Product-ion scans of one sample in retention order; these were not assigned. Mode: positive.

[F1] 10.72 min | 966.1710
[87.0432, 10%]
[148.9776, 8%]
[157.1213, 13%]
[172.0764, 8%]
[177.0748, 8%]
[184.8898, 8%]
[337.0983, 10%]
[366.9695, 9%]
[582.3740, 9%]
[708.9105, 8%]
[727.9840, 9%]
[758.0234, 8%]
[794.9705, 9%]
[803.2035, 8%]
[835.1315, 9%]
[835.5740, 8%]
[889.5916, 9%]
[943.1512, 10%]
[943.6804, 9%]
[944.1814, 11%]
[956.6329, 8%]
[961.6938, 14%]
[962.6769, 10%]
[962.7913, 10%]
[963.1712, 21%]
[963.6846, 22%]
[964.1927, 19%]
[966.1622, 100%]

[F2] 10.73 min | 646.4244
[92.9807, 3%]
[99.0803, 4%]
[101.0651, 5%]
[158.9700, 5%]
[171.1027, 4%]
[175.1256, 4%]
[177.1195, 4%]
[226.9128, 4%]
[257.0683, 4%]
[301.9745, 4%]
[337.1054, 100%]
[343.0022, 3%]
[343.0306, 3%]
[365.1346, 3%]
[383.2963, 6%]
[443.3010, 3%]
[467.3988, 3%]
[479.2005, 5%]
[601.3728, 5%]
[611.8874, 4%]
[612.3909, 5%]
[614.1422, 5%]
[619.1134, 5%]
[642.7632, 4%]
[642.9482, 5%]
[643.6185, 4%]
[644.1148, 4%]
[644.6720, 5%]

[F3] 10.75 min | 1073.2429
[87.0441, 100%]
[117.0958, 17%]
[203.1273, 19%]
[338.1075, 10%]
[418.2543, 11%]
[531.3257, 11%]
[582.1467, 11%]
[640.4079, 14%]
[670.9558, 13%]
[725.1555, 11%]
[747.5186, 12%]
[925.1573, 11%]
[938.6429, 11%]
[968.1073, 12%]
[997.6463, 13%]
[1023.2801, 13%]
[1024.2212, 13%]
[1052.7078, 20%]
[1053.2197, 47%]
[1053.7173, 20%]
[1067.4333, 11%]
[1069.7084, 11%]
[1070.4016, 14%]
[1070.7430, 15%]
[1070.7866, 13%]
[1071.2804, 31%]
[1071.6926, 14%]
[1073.2491, 65%]

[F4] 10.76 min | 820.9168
[81.0297, 35%]
[87.0437, 76%]
[157.1283, 27%]
[230.1420, 30%]
[337.1149, 27%]
[345.2348, 36%]
[383.2480, 36%]
[438.2873, 39%]
[438.7968, 30%]
[554.3668, 27%]
[591.3538, 28%]
[599.0936, 38%]
[621.4148, 38%]
[765.4893, 28%]
[785.5286, 32%]
[791.5453, 39%]
[795.5415, 33%]
[802.9000, 100%]
[803.2126, 64%]
[803.5409, 36%]
[806.1189, 29%]
[817.2253, 43%]
[818.2490, 39%]
[818.5490, 46%]
[818.9193, 55%]
[819.2732, 52%]
[819.3212, 70%]
[820.9049, 79%]

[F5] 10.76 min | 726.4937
[87.0432, 20%]
[145.0836, 4%]
[157.1218, 5%]
[186.1223, 5%]
[200.1226, 4%]
[233.1802, 3%]
[273.1922, 4%]
[315.2022, 5%]
[316.2083, 3%]
[337.1028, 5%]
[554.8635, 3%]
[573.3647, 3%]
[685.4436, 27%]
[686.4420, 16%]
[687.4388, 3%]
[706.1492, 6%]
[709.8035, 3%]
[723.1603, 8%]
[723.4943, 19%]
[723.8356, 15%]
[724.1678, 17%]
[724.4833, 9%]
[724.7114, 5%]
[724.8148, 100%]
[726.4955, 18%]

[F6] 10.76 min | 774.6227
[87.0415, 11%]
[115.0625, 7%]
[117.0947, 8%]
[215.1618, 6%]
[226.9501, 11%]
[365.1405, 6%]
[385.9295, 6%]
[435.3001, 9%]
[480.9975, 7%]
[503.8178, 7%]
[510.9958, 6%]
[645.7504, 7%]
[654.4408, 7%]
[703.4786, 6%]
[706.4569, 6%]
[706.6335, 100%]
[707.6335, 81%]
[708.6317, 9%]
[725.4933, 5%]
[735.5003, 6%]
[747.6823, 5%]
[762.7215, 7%]
[770.5243, 8%]
[770.9970, 10%]
[771.1209, 12%]
[771.4631, 7%]
[771.5206, 16%]
[772.1253, 8%]

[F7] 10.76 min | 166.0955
[84.0424, 6%]
[123.0765, 5%]
[124.0877, 66%]
[125.0718, 10%]
[125.0908, 8%]
[130.9691, 5%]
[148.0869, 12%]
[166.0960, 100%]

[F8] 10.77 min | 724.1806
[87.0437, 72%]
[117.0903, 19%]
[200.1207, 37%]
[229.1440, 36%]
[233.1736, 25%]
[244.1696, 20%]
[304.2320, 17%]
[337.1027, 20%]
[373.2451, 17%]
[685.4379, 100%]
[686.4429, 62%]
[689.0534, 16%]
[704.9867, 17%]
[721.0673, 20%]
[721.4752, 30%]
[721.5187, 33%]
[722.3447, 15%]
[722.5158, 26%]
[724.1723, 35%]

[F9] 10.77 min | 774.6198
[115.0751, 11%]
[173.0929, 8%]
[215.1496, 7%]
[218.9996, 7%]
[301.2078, 9%]
[302.2209, 10%]
[307.6993, 11%]
[337.1031, 12%]
[365.1483, 10%]
[446.7890, 8%]
[484.3964, 9%]
[493.3423, 8%]
[493.9974, 7%]
[584.3837, 9%]
[706.6309, 100%]
[707.6370, 58%]
[708.6378, 9%]
[726.7631, 9%]
[728.4694, 8%]
[731.0010, 9%]
[734.4489, 8%]
[770.9288, 9%]
[771.3021, 10%]
[771.4949, 12%]
[771.5370, 12%]
[771.7089, 8%]
[772.5245, 18%]
[774.6160, 11%]

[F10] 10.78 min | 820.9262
[81.0367, 35%]
[87.0438, 42%]
[117.0895, 33%]
[233.1855, 38%]
[258.1611, 51%]
[383.2674, 36%]
[438.2871, 49%]
[447.2880, 46%]
[501.8267, 34%]
[503.3158, 38%]
[505.3268, 34%]
[518.0494, 34%]
[523.3800, 42%]
[583.3901, 46%]
[679.4716, 55%]
[737.4927, 81%]
[795.5453, 44%]
[802.8821, 54%]
[803.2094, 80%]
[803.5479, 54%]
[806.1952, 43%]
[817.1975, 34%]
[818.0711, 38%]
[818.2515, 41%]
[818.5887, 100%]
[818.9211, 47%]
[819.0794, 62%]
[820.9335, 93%]

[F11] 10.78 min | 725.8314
[81.0318, 3%]
[87.0441, 14%]
[99.0818, 4%]
[117.0886, 4%]
[186.1221, 5%]
[200.1225, 9%]
[203.1307, 6%]
[229.1447, 5%]
[244.1650, 3%]
[257.1602, 3%]
[258.1647, 3%]
[276.8496, 4%]
[554.3750, 3%]
[685.3668, 4%]
[685.4379, 31%]
[686.4415, 13%]
[722.5161, 7%]
[723.1611, 13%]
[723.5027, 31%]
[723.8443, 15%]
[724.1093, 5%]
[724.1763, 21%]
[724.2471, 6%]
[725.8283, 100%]

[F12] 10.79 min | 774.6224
[118.0971, 7%]
[131.0290, 13%]
[139.0699, 8%]
[162.9995, 8%]
[226.9493, 12%]
[372.0786, 10%]
[436.2649, 7%]
[462.8683, 8%]
[466.3125, 9%]
[476.2909, 10%]
[480.9063, 8%]
[485.3039, 7%]
[490.2928, 13%]
[496.3170, 8%]
[648.7499, 8%]
[706.6267, 100%]
[707.6321, 35%]
[709.5333, 7%]
[729.6227, 10%]
[753.7451, 9%]
[757.3138, 11%]
[765.7159, 8%]
[770.3943, 8%]
[770.5151, 16%]
[770.6790, 10%]
[770.8722, 9%]
[771.6336, 11%]
[771.8000, 8%]

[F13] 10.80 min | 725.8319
[87.0435, 6%]
[117.0894, 8%]
[175.1305, 5%]
[203.1235, 4%]
[233.1768, 3%]
[244.1644, 10%]
[247.8335, 4%]
[305.8709, 4%]
[337.1040, 3%]
[564.3598, 3%]
[685.4371, 42%]
[686.4386, 12%]
[706.4886, 4%]
[723.1533, 14%]
[723.4867, 5%]
[723.8388, 22%]
[723.9928, 4%]
[724.1820, 12%]
[724.2602, 4%]
[725.8315, 100%]

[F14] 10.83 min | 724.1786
[81.0304, 26%]
[87.0426, 68%]
[101.0727, 16%]
[101.0913, 19%]
[117.0907, 34%]
[175.1341, 20%]
[186.1201, 22%]
[200.1236, 22%]
[233.1700, 17%]
[234.1704, 17%]
[255.1508, 13%]
[273.1901, 16%]
[296.1914, 15%]
[331.2274, 17%]
[337.1093, 20%]
[351.2198, 13%]
[481.3123, 13%]
[685.3650, 18%]
[685.4379, 100%]
[686.4403, 47%]
[704.4761, 15%]
[721.4969, 16%]
[721.5716, 16%]
[722.5048, 18%]
[724.1849, 37%]

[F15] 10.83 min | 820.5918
[81.0316, 46%]
[87.0428, 61%]
[157.1237, 87%]
[186.1181, 53%]
[206.1415, 36%]
[409.2720, 34%]
[429.2804, 50%]
[438.2874, 32%]
[525.8604, 44%]
[545.8695, 37%]
[679.4714, 47%]
[699.9830, 35%]
[785.5115, 42%]
[787.0555, 42%]
[796.5485, 42%]
[802.8819, 56%]
[803.2296, 53%]
[803.5486, 35%]
[816.5631, 100%]
[816.8836, 37%]
[817.1881, 38%]
[817.7350, 37%]
[818.7032, 32%]
[818.8157, 37%]
[818.9285, 42%]

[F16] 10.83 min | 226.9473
[90.9766, 100%]
[91.9781, 6%]
[108.9815, 4%]
[117.9790, 8%]
[119.0949, 5%]
[119.9743, 5%]
[137.0584, 4%]
[139.9926, 6%]
[158.9627, 68%]
[161.9673, 12%]
[163.9689, 6%]
[179.9778, 8%]
[184.9865, 19%]
[186.9789, 6%]
[214.1232, 3%]

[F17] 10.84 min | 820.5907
[117.0893, 31%]
[175.1323, 21%]
[267.8599, 21%]
[291.2206, 23%]
[389.2473, 27%]
[409.7684, 23%]
[438.2898, 40%]
[438.7864, 47%]
[447.3008, 20%]
[496.3275, 42%]
[525.8635, 22%]
[554.8806, 38%]
[563.3673, 22%]
[583.3911, 26%]
[612.4097, 21%]
[615.5873, 38%]
[641.4149, 21%]
[679.4705, 20%]
[737.5052, 41%]
[757.4826, 22%]
[778.0270, 26%]
[802.8860, 28%]
[816.0554, 20%]
[816.5732, 36%]
[816.9808, 24%]
[817.7339, 20%]
[819.0651, 20%]
[820.5839, 100%]

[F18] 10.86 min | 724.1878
[81.0312, 14%]
[87.0438, 29%]
[117.0894, 38%]
[175.1294, 24%]
[186.1203, 31%]
[215.1429, 14%]
[233.1744, 16%]
[267.1803, 15%]
[286.8574, 24%]
[313.1996, 17%]
[337.1023, 21%]
[429.2784, 16%]
[496.3303, 32%]
[510.8319, 16%]
[538.7856, 14%]
[545.3687, 20%]
[554.3781, 20%]
[685.4303, 100%]
[686.4420, 39%]
[719.5087, 14%]
[721.4749, 18%]
[722.5233, 27%]
[722.6443, 15%]
[724.1774, 52%]

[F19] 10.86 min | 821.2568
[81.0330, 51%]
[99.0816, 98%]
[117.0912, 62%]
[175.1276, 53%]
[206.1416, 32%]
[226.9507, 42%]
[313.2030, 42%]
[389.2529, 46%]
[402.9384, 35%]
[447.2956, 49%]
[467.3042, 34%]
[467.8193, 40%]
[496.3264, 35%]
[517.0501, 37%]
[612.3983, 53%]
[615.5768, 36%]
[679.4498, 43%]
[737.4952, 70%]
[795.5355, 35%]
[796.5410, 34%]
[802.2145, 37%]
[803.2094, 56%]
[815.5797, 65%]
[818.5579, 54%]
[818.8905, 42%]
[819.2657, 55%]
[819.5896, 36%]
[821.2492, 100%]

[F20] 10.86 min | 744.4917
[87.0443, 19%]
[101.0973, 13%]
[132.9853, 13%]
[186.1237, 14%]
[200.1186, 28%]
[215.1840, 14%]
[244.1622, 15%]
[296.1984, 13%]
[309.2428, 14%]
[337.0952, 17%]
[359.2017, 18%]
[377.2462, 16%]
[417.2560, 15%]
[479.7827, 14%]
[545.3500, 18%]
[563.6247, 13%]
[609.4243, 19%]
[701.4688, 13%]
[715.5004, 16%]
[724.8165, 18%]
[725.5142, 16%]
[725.8206, 17%]
[726.1705, 26%]
[727.1671, 13%]
[740.6295, 17%]
[742.4243, 19%]
[742.8375, 77%]
[744.4996, 100%]

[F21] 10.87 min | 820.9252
[87.0419, 25%]
[117.0927, 31%]
[247.8309, 15%]
[313.2022, 20%]
[363.9142, 20%]
[380.2480, 18%]
[447.2864, 14%]
[467.3106, 18%]
[496.3283, 19%]
[525.3606, 15%]
[525.8549, 16%]
[554.3778, 17%]
[612.4180, 17%]
[621.4186, 16%]
[679.4765, 15%]
[737.5042, 15%]
[795.5522, 15%]
[803.2188, 15%]
[803.5658, 15%]
[815.2497, 17%]
[815.5821, 20%]
[816.5667, 14%]
[817.8762, 19%]
[818.0594, 15%]
[818.5795, 21%]
[818.9364, 21%]
[819.2858, 20%]
[820.9155, 100%]

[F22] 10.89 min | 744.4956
[87.0460, 21%]
[226.9514, 12%]
[258.1616, 10%]
[293.2107, 8%]
[295.8541, 11%]
[318.2098, 8%]
[353.2609, 8%]
[357.2193, 8%]
[365.1306, 8%]
[423.2727, 8%]
[461.3563, 8%]
[510.3156, 8%]
[589.3703, 8%]
[615.5852, 11%]
[676.6187, 9%]
[677.6189, 8%]
[690.4602, 8%]
[691.6251, 8%]
[724.8070, 13%]
[725.8257, 33%]
[726.1543, 20%]
[726.5002, 8%]
[733.3206, 10%]
[741.1404, 8%]
[741.4865, 14%]
[742.5115, 50%]
[742.8478, 35%]
[744.4952, 100%]

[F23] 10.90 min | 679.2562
[226.9579, 3%]
[337.1043, 53%]
[338.1064, 14%]
[365.0767, 5%]
[365.1361, 100%]
[366.1386, 19%]
[675.4803, 2%]
[676.4551, 3%]
[677.4066, 20%]

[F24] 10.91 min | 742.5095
[81.0300, 27%]
[87.0434, 47%]
[117.0851, 15%]
[200.1197, 15%]
[226.9250, 16%]
[233.1742, 17%]
[257.8329, 17%]
[317.2153, 17%]
[337.1023, 24%]
[383.2622, 13%]
[441.2750, 13%]
[547.9465, 13%]
[592.3696, 12%]
[671.6158, 14%]
[727.2581, 16%]
[733.4985, 17%]
[738.5057, 32%]
[738.7501, 20%]
[739.4882, 18%]
[739.5977, 14%]
[739.6433, 26%]
[739.8293, 21%]
[740.4996, 12%]
[742.5140, 100%]

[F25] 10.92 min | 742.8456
[81.0317, 40%]
[87.0429, 72%]
[99.0795, 47%]
[200.1221, 23%]
[203.1294, 29%]
[229.1453, 20%]
[234.9382, 18%]
[255.1561, 24%]
[258.1626, 27%]
[276.8536, 30%]
[287.1771, 21%]
[317.2072, 36%]
[337.0995, 27%]
[482.2431, 18%]
[631.4016, 20%]
[664.4581, 22%]
[684.9919, 39%]
[687.1266, 23%]
[703.0083, 26%]
[739.2603, 28%]
[739.3082, 23%]
[739.5977, 41%]
[739.8232, 29%]
[740.8576, 25%]
[741.1974, 31%]
[742.8393, 100%]

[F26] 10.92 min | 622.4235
[216.9233, 7%]
[288.9362, 5%]
[326.8764, 6%]
[337.1028, 14%]
[365.1358, 7%]
[381.2411, 5%]
[400.7282, 6%]
[438.2944, 6%]
[454.9756, 5%]
[467.3039, 13%]
[485.9609, 5%]
[496.3232, 4%]
[515.3227, 5%]
[550.9777, 6%]
[561.9067, 6%]
[573.3713, 8%]
[578.9877, 8%]
[588.8815, 4%]
[615.2083, 5%]
[619.0439, 5%]
[619.2786, 7%]
[619.3684, 100%]
[619.4293, 25%]
[620.3177, 5%]
[620.3753, 42%]
[620.4589, 6%]
[620.5640, 5%]
[620.9150, 8%]

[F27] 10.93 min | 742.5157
[87.0449, 100%]
[90.9794, 15%]
[99.0798, 20%]
[117.0907, 28%]
[184.8976, 17%]
[200.1235, 19%]
[258.1615, 15%]
[276.7325, 17%]
[332.8958, 16%]
[337.1076, 39%]
[365.1433, 18%]
[403.2700, 14%]
[417.2456, 15%]
[457.2813, 17%]
[545.3383, 14%]
[686.7813, 16%]
[718.9738, 14%]
[724.6249, 16%]
[725.4850, 18%]
[737.3323, 17%]
[739.3566, 16%]
[739.5037, 24%]
[739.5947, 31%]
[740.5094, 27%]
[740.8825, 20%]
[742.5209, 56%]

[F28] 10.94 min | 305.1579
[238.9573, 3%]
[245.1404, 3%]
[266.9867, 2%]
[303.1953, 7%]
[305.1559, 100%]

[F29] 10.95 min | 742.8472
[87.0448, 85%]
[229.1438, 18%]
[337.1042, 50%]
[394.2520, 17%]
[417.2427, 23%]
[719.4872, 18%]
[739.5118, 29%]
[740.0175, 24%]
[740.1349, 19%]
[740.8538, 19%]
[741.2040, 20%]
[741.2786, 22%]
[742.8472, 100%]

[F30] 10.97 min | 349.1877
[149.0617, 6%]
[190.8984, 4%]
[212.9748, 3%]
[261.0645, 4%]
[289.1317, 5%]
[291.1831, 5%]
[317.8859, 8%]
[329.1659, 4%]
[347.2012, 5%]
[349.1842, 100%]

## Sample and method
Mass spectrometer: maXis
This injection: run type: blank
Data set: Danone fermentation study
Accession: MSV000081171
